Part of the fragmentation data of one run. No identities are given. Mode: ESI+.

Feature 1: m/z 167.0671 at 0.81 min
167.067 100
162.010 14
110.102 12
83.049 14

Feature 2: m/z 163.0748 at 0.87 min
163.076 100
105.031 42

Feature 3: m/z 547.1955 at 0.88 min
545.161 2
538.509 3
415.076 3
365.120 5
339.107 3
338.108 32
337.104 100
337.007 3
333.148 3
297.021 2
267.091 3
258.083 2
234.082 3
233.082 18
233.052 5
223.900 2
219.097 2
157.089 3

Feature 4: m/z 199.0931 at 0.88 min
199.093 100
181.102 13
152.029 7
137.016 12

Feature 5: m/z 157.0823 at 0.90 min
157.085 100
111.079 6

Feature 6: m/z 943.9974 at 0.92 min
943.989 100
940.960 5
887.010 3
731.317 2
681.203 3
666.449 4
663.367 4
552.009 3
546.072 4
472.077 4
441.967 4
424.469 6
356.042 5
330.065 5
326.972 6
316.836 3
305.043 4
296.927 5

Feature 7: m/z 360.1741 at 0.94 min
344.169 16
343.153 5
341.102 12
339.212 7
263.104 8
247.239 8
225.110 8
225.041 5
222.967 8
217.073 9
210.114 8
200.071 10
199.095 6
179.082 7
177.043 8
164.071 10
163.078 100
105.035 12

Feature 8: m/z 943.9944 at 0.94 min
943.993 100
902.013 4
901.922 4
729.008 4
677.971 4
675.946 3
657.960 3
641.198 2
629.917 2
625.910 3
544.960 4
475.118 3
337.097 4
337.018 4
123.052 6

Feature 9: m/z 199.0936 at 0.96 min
199.092 100
197.131 12
181.085 32
174.973 39
171.068 7
165.093 12
145.023 11
127.976 11
105.025 13

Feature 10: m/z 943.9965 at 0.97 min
944.003 100
922.418 6
904.043 7
901.950 9
862.838 8
788.300 6
777.096 7
724.395 4
660.232 6
657.960 9
631.187 6
577.280 5
515.182 7
487.950 6
428.015 9
247.925 15
207.009 5
168.976 9

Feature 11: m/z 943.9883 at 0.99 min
943.978 100
902.018 7
757.296 5
731.057 5
723.186 5
689.162 5
678.989 6
677.680 7
666.742 8
656.776 8
639.782 10
509.904 5
497.073 7
467.884 5
403.102 5
399.108 6
294.904 11
183.051 8

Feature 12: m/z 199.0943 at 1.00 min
199.094 100
191.013 14
185.989 6
183.100 19
183.076 19
174.992 19
165.077 13
95.018 9
93.070 12

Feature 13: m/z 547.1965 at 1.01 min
387.024 2
365.118 3
365.063 2
338.110 27
338.028 2
337.103 100
336.997 2
305.081 2
234.073 3
233.079 21
233.035 3
233.000 2
213.071 2
157.068 2

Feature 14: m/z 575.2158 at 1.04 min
403.171 10
398.063 9
383.144 9
371.064 8
367.141 12
366.128 41
365.137 92
364.881 9
338.109 25
337.204 14
337.101 64
321.205 9
285.057 8
283.157 8
261.110 100
233.080 14
211.021 10
150.964 11

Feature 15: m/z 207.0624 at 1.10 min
207.061 100
196.979 6
190.138 19
106.034 15
105.028 38

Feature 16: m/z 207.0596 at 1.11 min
207.062 100
105.022 12

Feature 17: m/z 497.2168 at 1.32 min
495.275 2
494.296 2
480.277 3
477.269 3
475.047 3
455.297 2
452.309 2
427.203 2
389.105 3
353.969 3
339.122 6
338.112 25
338.056 6
337.197 3
337.101 100
337.038 13
299.124 2
273.070 2

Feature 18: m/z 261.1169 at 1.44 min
256.864 52
233.073 94
217.071 69
157.087 100

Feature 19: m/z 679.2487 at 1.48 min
479.104 2
452.875 2
393.119 2
367.137 3
366.139 36
365.323 2
365.137 100
365.044 4
339.109 3
338.102 8
337.105 72
337.013 3

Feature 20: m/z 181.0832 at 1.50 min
181.081 100
163.147 4
159.968 12
159.925 3
121.032 6
113.958 7
105.024 7

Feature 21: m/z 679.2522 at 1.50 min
367.142 3
366.135 26
366.059 3
365.133 100
365.080 13
338.108 11
338.043 3
337.102 62

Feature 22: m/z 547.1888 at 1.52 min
365.100 2
339.119 10
338.111 13
338.092 14
337.104 100
337.016 3
298.088 3
287.052 2
266.056 3
235.093 3
233.078 22
217.033 2
199.121 2
192.905 2

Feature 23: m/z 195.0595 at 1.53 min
161.000 34
108.096 100

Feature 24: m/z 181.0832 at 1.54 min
181.082 100
159.969 13
159.949 6
157.988 6
157.055 5
109.104 2
105.019 4

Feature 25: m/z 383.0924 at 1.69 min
383.091 100
381.184 3
381.126 22
364.999 15
363.061 8
360.170 8
339.236 12
333.046 9
331.210 8
277.091 10
252.983 13
225.095 13
220.175 12
203.059 11
201.046 7
167.069 10

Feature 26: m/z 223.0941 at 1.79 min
223.097 100
105.034 5

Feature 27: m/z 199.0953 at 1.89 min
199.094 100
183.092 58
181.123 10
181.082 49
166.064 22
165.089 5
139.076 19
109.026 30
105.028 28

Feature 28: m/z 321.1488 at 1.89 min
321.150 100
305.161 19
304.150 18
303.138 41
303.122 37
296.854 12
193.021 10
175.007 12

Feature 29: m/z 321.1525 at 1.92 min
321.155 100
319.196 8
319.172 9
305.144 4
304.068 9
303.150 31
303.124 12
229.040 9
217.077 11
190.998 9
167.069 8
97.064 15

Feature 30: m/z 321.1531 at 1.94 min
321.155 100
319.129 17
318.328 4
303.143 42
303.081 9
291.071 10
245.070 10
219.047 11
209.143 7
179.001 12
106.037 9
101.055 11

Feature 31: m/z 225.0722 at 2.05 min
225.072 100
223.088 9
216.026 12
209.144 8
209.116 10
207.135 7
181.061 16
180.133 7
169.042 12
167.076 13
165.084 11
161.029 3
147.109 8
143.103 10
123.108 12
123.075 11
105.036 10
99.038 2

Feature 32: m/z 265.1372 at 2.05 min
235.080 60
229.130 69
211.093 55
203.099 55
187.115 88
175.104 74
175.066 64
171.114 49
169.099 72
161.089 100
159.116 80
158.074 65
157.102 50
149.101 85
113.059 67
111.046 50
105.068 50
95.047 53

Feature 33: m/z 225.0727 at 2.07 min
225.069 100
219.013 13
209.147 21
207.140 16
207.122 21
207.095 15
206.063 19
182.973 23
165.093 24
142.046 10
141.085 9
109.065 42
99.044 20

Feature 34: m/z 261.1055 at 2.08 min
259.103 83
251.071 96
243.156 68
241.035 91
207.140 67
182.078 93
181.085 65
175.095 52
160.994 72
143.095 72
123.072 100

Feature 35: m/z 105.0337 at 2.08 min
105.036 100
104.997 18

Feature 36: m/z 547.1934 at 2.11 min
520.090 3
385.106 2
339.098 4
338.110 11
338.084 11
337.103 100
337.048 9
337.006 3
336.954 3
315.075 3
307.077 2
284.145 2
270.998 3
237.992 2
233.081 13
222.929 3
217.039 2
215.029 2

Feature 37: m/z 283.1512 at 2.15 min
283.152 100
281.140 22
265.261 24
265.244 21
265.138 21
265.064 19
247.234 21
247.125 18
240.944 13
236.048 17
198.052 14
197.083 18
177.150 22
167.101 18
163.075 17
123.108 20
105.031 15
93.048 19

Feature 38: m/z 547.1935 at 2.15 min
389.057 2
339.110 8
338.108 23
337.102 100
337.027 4
336.879 2
323.089 3
309.120 3
301.067 3
280.098 2
261.115 2
252.108 3
235.097 2
233.078 21
219.020 3
149.062 2

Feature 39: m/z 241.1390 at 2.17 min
241.141 100
236.048 8
233.005 8
225.129 7
223.121 6
197.105 9
197.004 9
195.064 8
182.051 9
181.081 7
176.108 9
149.063 16
145.098 7
125.081 13
106.034 10

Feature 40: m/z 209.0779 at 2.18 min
193.047 18
191.074 45
179.026 26
177.073 10
149.057 100
149.014 29
147.053 23
135.066 24
133.104 32
133.048 37
93.035 27

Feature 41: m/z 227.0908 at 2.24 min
225.065 26
211.127 25
209.119 26
209.075 39
208.065 33
195.060 47
185.996 25
183.061 28
181.085 90
179.075 25
167.072 100
167.050 29
163.148 28
153.093 51
149.059 34
131.057 37
105.038 24
101.048 26

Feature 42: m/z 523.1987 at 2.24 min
507.492 3
413.109 3
365.142 4
365.123 3
340.120 3
339.103 5
338.101 14
337.103 100
337.036 5
313.069 4
289.074 7
281.102 3
267.040 4
251.123 4
243.044 3
229.032 3
210.076 3
209.074 15

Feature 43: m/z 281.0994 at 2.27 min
268.076 38
265.252 56
265.148 53
265.116 60
263.094 100
247.236 39
238.989 40
208.065 34
192.969 37
191.078 42
186.066 34
185.077 63
171.052 34
170.056 45
165.131 35
139.033 35
116.045 43
97.032 47

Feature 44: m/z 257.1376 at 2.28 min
257.135 84
226.114 14
223.111 11
221.079 12
209.119 31
203.113 10
183.095 59
165.092 100
165.058 10
162.071 11
161.100 11
138.063 14
137.058 64
137.035 17
133.062 40
105.070 19
99.042 17
97.058 14

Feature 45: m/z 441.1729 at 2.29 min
441.167 100
439.169 2
423.085 2
385.114 3
371.018 2
329.056 3
251.101 3
247.092 2
241.132 2
234.082 2
233.070 9
223.058 3
204.072 3
204.048 4
201.039 3
185.047 4
148.030 4
127.110 2

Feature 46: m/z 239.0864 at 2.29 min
239.088 100
237.116 7
223.141 5
223.095 6
221.063 6
207.998 9
205.111 5
197.079 9
192.033 9
181.008 6
180.064 12
163.081 16
151.032 9
149.082 4
126.051 6
117.051 10
105.035 7
105.017 5

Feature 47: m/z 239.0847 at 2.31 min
223.131 29
221.193 22
221.162 34
221.078 34
213.065 23
194.083 30
180.139 28
176.113 49
163.070 100
117.094 31
107.091 42
105.033 50
99.037 36
91.031 36
86.054 40

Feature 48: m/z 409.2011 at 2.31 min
407.130 31
392.205 85
391.198 91
391.168 100
385.127 42
353.162 41
341.218 31
278.169 42
275.062 35
257.036 44
253.099 26
245.885 34
241.023 26
233.073 27
210.123 44
193.133 46
166.083 40
103.035 36

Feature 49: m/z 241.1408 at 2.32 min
241.140 100
225.085 7
215.045 8
206.136 5
194.090 10
180.110 6
179.122 2
161.083 8
159.040 8
153.132 8
149.065 11

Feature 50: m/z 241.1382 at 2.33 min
225.138 59
223.128 100
223.076 58
218.055 49
215.032 34
208.051 51
207.110 69
205.110 46
204.113 65
197.116 31
171.094 69
163.101 32
155.071 29
139.044 43
121.066 52
105.074 63
97.062 59

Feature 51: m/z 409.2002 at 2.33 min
409.201 100
407.218 8
407.188 19
407.127 7
391.184 20
375.078 6
373.197 7
365.159 5
339.236 5
287.100 6
278.160 8
261.048 9
220.119 6
181.080 7
179.070 6
164.088 5
149.063 6
133.054 7

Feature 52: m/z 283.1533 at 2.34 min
283.153 100
281.132 11
281.095 7
267.162 14
265.256 19
265.141 14
265.112 12
247.242 16
247.101 8
227.003 8
223.123 8
168.145 9
167.153 8
164.076 9
153.135 8
153.053 8
113.065 10
95.081 9

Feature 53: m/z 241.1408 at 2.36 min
241.141 100
239.205 8
223.120 14
223.097 10
208.998 8
195.038 7
182.083 9
181.071 8
177.095 6
165.030 8
145.099 6
143.111 11
135.081 8
125.063 7
125.042 6
122.069 9
111.108 8
110.065 8

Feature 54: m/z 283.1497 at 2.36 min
283.149 100
281.175 12
265.250 26
265.175 11
265.116 22
263.250 11
259.028 13
259.003 11
249.137 12
248.252 14
247.232 22
181.158 13
171.132 17
112.120 10
106.037 11
100.049 11
95.080 11
95.049 12

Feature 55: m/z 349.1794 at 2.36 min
349.178 100
347.171 54
312.141 31
296.002 20
287.058 22
275.024 25
261.081 20
243.051 22
241.953 23
233.076 20
230.075 21
227.082 28
219.018 17
217.063 23
185.078 20
157.089 22
142.870 22
75.039 29

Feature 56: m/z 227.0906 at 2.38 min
227.088 100
211.095 5
209.106 6
209.067 7
208.139 9
208.004 5
181.045 34
170.089 5
167.063 6
156.073 6
155.072 23
155.050 16
141.087 5
140.044 5
123.084 5
115.056 4
107.088 6
105.039 4

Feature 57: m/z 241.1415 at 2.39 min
241.141 100
231.051 20
225.149 18
223.168 17
207.138 35
207.094 20
195.093 15
188.972 15
179.102 18
171.116 16
164.076 26
163.068 16
133.104 18
127.113 17
127.081 20
113.122 19
109.062 18
105.980 18

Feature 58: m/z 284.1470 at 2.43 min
268.122 24
267.117 32
266.135 39
265.244 82
265.142 100
248.222 27
247.137 26
213.182 26
199.086 25
195.156 31
193.095 24
191.180 25
191.111 23
171.093 25
146.961 24
139.077 25
137.101 28
107.077 27

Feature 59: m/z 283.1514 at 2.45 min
283.150 100
281.135 12
281.099 2
265.238 4
265.138 21
249.139 2
248.247 2
247.097 2
181.160 4
171.137 3
163.151 2
157.115 3
149.090 3
143.103 3
135.123 3
123.044 3
97.099 3
95.087 3

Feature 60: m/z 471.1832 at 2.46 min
471.177 100
469.120 36
417.136 27
397.130 21
366.125 22
333.102 22
269.057 21
244.063 22
234.084 44
233.075 44
211.090 22
209.061 25
204.023 21
199.085 27
191.057 22
167.050 20
149.077 21
97.067 27

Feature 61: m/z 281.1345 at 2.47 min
281.136 100
277.058 5
265.251 14
265.142 9
265.125 11
264.244 5
231.017 5
209.081 7
193.162 6
185.148 3
183.075 4
181.122 5
163.152 4
163.091 6
139.114 6
127.144 4
125.088 4
108.043 6

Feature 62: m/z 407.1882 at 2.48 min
405.215 25
371.158 26
345.064 25
340.218 34
339.205 100
337.087 25
321.217 25
317.044 32
303.044 29
293.126 25
281.156 32
207.057 31
206.067 37
187.116 30
187.067 30
169.064 25
163.086 30
145.042 29

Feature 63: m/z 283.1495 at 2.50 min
283.153 100
281.134 12
281.104 5
266.149 5
265.250 6
265.136 15
264.095 4
256.118 4
247.238 3
237.111 3
236.087 3
224.208 3
216.981 4
189.100 4
167.100 5
166.121 3
163.145 5
123.116 4

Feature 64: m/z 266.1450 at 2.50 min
249.129 65
247.132 72
230.131 95
223.133 93
221.107 89
219.097 77
211.107 58
208.175 61
199.104 100
199.079 98
193.085 68
193.030 63
183.103 93
173.094 77
170.111 74
157.096 68
115.033 81
109.103 60

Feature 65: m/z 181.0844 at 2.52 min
181.082 100
165.085 13
157.968 8
125.053 9
123.075 14
113.964 5
111.115 7
105.037 11
97.971 11
95.082 6
95.061 13

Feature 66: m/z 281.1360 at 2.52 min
281.136 100
279.083 10
271.091 6
265.146 6
263.124 15
263.091 8
259.052 6
250.066 7
245.064 7
233.078 7
199.181 6
191.174 7
183.096 5
165.087 8
125.056 5
123.117 5
119.090 6
105.036 12

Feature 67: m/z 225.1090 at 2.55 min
225.107 100
219.056 5
208.067 5
207.145 3
207.112 12
167.108 7
150.054 5
123.083 10
117.933 4
99.044 3

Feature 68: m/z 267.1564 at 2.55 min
267.153 100
249.144 30
249.095 8
231.102 14
225.150 11
225.101 8
207.094 9
203.103 7
199.035 8
196.986 9
174.072 9
169.150 8
169.089 8
167.103 13
139.099 11
109.064 15
102.050 4
81.031 13

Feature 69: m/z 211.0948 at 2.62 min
195.096 25
194.091 27
181.083 20
179.059 20
175.145 17
167.072 17
166.100 15
165.090 17
150.072 10
149.182 8
149.058 100
127.055 27
105.034 39

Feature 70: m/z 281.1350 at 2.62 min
281.138 100
279.131 11
250.077 12
249.063 25
247.241 13
237.108 7
231.050 17
229.125 8
213.047 17
180.065 9
179.068 8
175.098 7
175.033 8
169.042 8
165.080 9
157.128 8
143.085 8
129.092 7

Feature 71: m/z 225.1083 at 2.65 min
225.109 100
215.124 7
209.156 16
207.138 16
199.070 6
191.033 7
189.080 6
181.106 6
179.148 7
179.090 6
175.083 8
173.133 8
161.130 9
145.100 6
136.083 7
125.095 7
99.042 11
95.083 7

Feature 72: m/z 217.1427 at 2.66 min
217.144 100
215.026 16
199.095 16
197.009 12
196.995 11
178.997 15
160.966 13
153.124 16
125.100 8
105.031 26
97.090 11
95.040 11

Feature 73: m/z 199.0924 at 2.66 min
199.094 100
184.045 15
174.001 5
173.071 5
141.093 16
140.960 7
137.103 23
105.025 7

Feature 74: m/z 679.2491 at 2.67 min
367.150 5
366.138 23
365.134 100
365.046 4
339.149 3
338.108 15
337.101 50

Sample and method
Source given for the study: environmental samples
Acquired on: maXis
Material: soil swab near human cadaver
Method: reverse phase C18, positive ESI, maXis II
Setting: semi-arid steppe facility
Treatment: cadaver decomposition
Dataset: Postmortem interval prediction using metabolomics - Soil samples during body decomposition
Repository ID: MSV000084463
